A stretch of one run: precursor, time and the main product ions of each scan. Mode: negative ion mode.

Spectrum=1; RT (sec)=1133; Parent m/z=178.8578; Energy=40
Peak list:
178.858 -> I=100
161.885 -> I=11
92.994 -> I=6
162.892 -> I=6
130.992 -> I=2
159.005 -> I=1
68.994 -> I=1
138.999 -> I=1
151.075 -> I=1
111.003 -> I=1
135.005 -> I=1
$$$$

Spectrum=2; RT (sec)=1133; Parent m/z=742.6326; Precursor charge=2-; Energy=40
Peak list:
1304.777 -> I=100
361.232 -> I=93
192.127 -> I=89
503.991 -> I=87
307.849 -> I=83
161.016 -> I=81
379.023 -> I=79
247.376 -> I=78
109.130 -> I=76
361.189 -> I=74
223.215 -> I=70
$$$$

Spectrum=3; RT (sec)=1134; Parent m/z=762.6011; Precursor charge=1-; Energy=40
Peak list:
61.987 -> I=100
$$$$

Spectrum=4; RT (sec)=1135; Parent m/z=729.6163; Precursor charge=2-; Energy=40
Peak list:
683.608 -> I=100
1040.997 -> I=36
580.101 -> I=34
235.816 -> I=32
550.627 -> I=32
105.188 -> I=30
108.363 -> I=30
$$$$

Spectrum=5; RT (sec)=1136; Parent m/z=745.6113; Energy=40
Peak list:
61.987 -> I=100
628.970 -> I=29
629.749 -> I=29
321.759 -> I=29
414.693 -> I=27
$$$$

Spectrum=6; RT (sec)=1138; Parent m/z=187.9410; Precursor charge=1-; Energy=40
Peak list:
159.893 -> I=100
99.924 -> I=100
143.898 -> I=96
115.919 -> I=46
116.927 -> I=23
58.028 -> I=15
144.897 -> I=6
160.892 -> I=4
$$$$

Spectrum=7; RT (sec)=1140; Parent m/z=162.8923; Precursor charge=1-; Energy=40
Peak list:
162.893 -> I=100
92.994 -> I=25
142.992 -> I=11
118.991 -> I=6
145.890 -> I=5
94.993 -> I=4
61.987 -> I=3
68.994 -> I=3
114.999 -> I=3
116.920 -> I=3
79.956 -> I=2
91.017 -> I=2
69.989 -> I=1
66.998 -> I=1
121.040 -> I=1
69.085 -> I=1
148.063 -> I=1
$$$$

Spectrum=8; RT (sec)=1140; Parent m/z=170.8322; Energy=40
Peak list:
170.832 -> I=100
104.994 -> I=24
92.994 -> I=15
142.991 -> I=13
130.994 -> I=9
151.000 -> I=8
120.989 -> I=8
82.992 -> I=7
63.004 -> I=6
102.998 -> I=5
87.004 -> I=4
62.987 -> I=4
68.994 -> I=3
123.004 -> I=3
127.000 -> I=3
99.925 -> I=2
75.003 -> I=2
155.865 -> I=2
81.034 -> I=2
101.003 -> I=2
55.968 -> I=2
84.872 -> I=2
$$$$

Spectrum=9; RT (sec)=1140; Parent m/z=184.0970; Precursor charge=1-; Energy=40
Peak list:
86.023 -> I=100
156.894 -> I=78
140.899 -> I=73
184.096 -> I=53
167.070 -> I=50
83.049 -> I=42
97.065 -> I=26
123.080 -> I=20
122.096 -> I=19
99.924 -> I=9
107.049 -> I=8
57.033 -> I=7
140.107 -> I=6
67.017 -> I=6
112.015 -> I=6
85.028 -> I=5
81.033 -> I=4
124.075 -> I=4
$$$$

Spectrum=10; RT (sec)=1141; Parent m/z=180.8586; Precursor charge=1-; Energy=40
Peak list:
180.858 -> I=100
79.956 -> I=73
163.886 -> I=49
136.983 -> I=34
164.894 -> I=33
161.001 -> I=30
137.071 -> I=26
68.994 -> I=24
132.989 -> I=22
160.984 -> I=21
140.995 -> I=19
92.993 -> I=17
112.984 -> I=15
96.044 -> I=15
94.993 -> I=14
104.994 -> I=12
137.060 -> I=10
108.990 -> I=9
139.075 -> I=9
117.015 -> I=9
116.995 -> I=7
112.055 -> I=7
71.012 -> I=7
91.035 -> I=6
138.967 -> I=6
104.003 -> I=6
100.046 -> I=5
$$$$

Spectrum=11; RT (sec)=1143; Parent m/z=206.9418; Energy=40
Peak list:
164.895 -> I=100
206.942 -> I=11
118.992 -> I=5
166.992 -> I=5
186.999 -> I=5
162.982 -> I=5
92.994 -> I=5
116.994 -> I=4
$$$$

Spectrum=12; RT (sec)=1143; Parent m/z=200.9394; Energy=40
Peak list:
158.892 -> I=100
200.939 -> I=13
99.924 -> I=10
180.991 -> I=5
130.050 -> I=5
$$$$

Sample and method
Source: Mus musculus
MS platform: Thermo Q Exactive Plus Orbitrap
Study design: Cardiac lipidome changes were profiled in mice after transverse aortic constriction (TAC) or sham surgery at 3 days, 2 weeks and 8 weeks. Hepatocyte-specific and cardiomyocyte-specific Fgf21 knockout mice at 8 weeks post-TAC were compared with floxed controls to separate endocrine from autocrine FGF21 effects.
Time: 8 weeks post-surgery
Material: heart
Method: negative ion mode, reversed phase C18
Genotype: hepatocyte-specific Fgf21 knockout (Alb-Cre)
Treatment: transverse aortic constriction
Dataset: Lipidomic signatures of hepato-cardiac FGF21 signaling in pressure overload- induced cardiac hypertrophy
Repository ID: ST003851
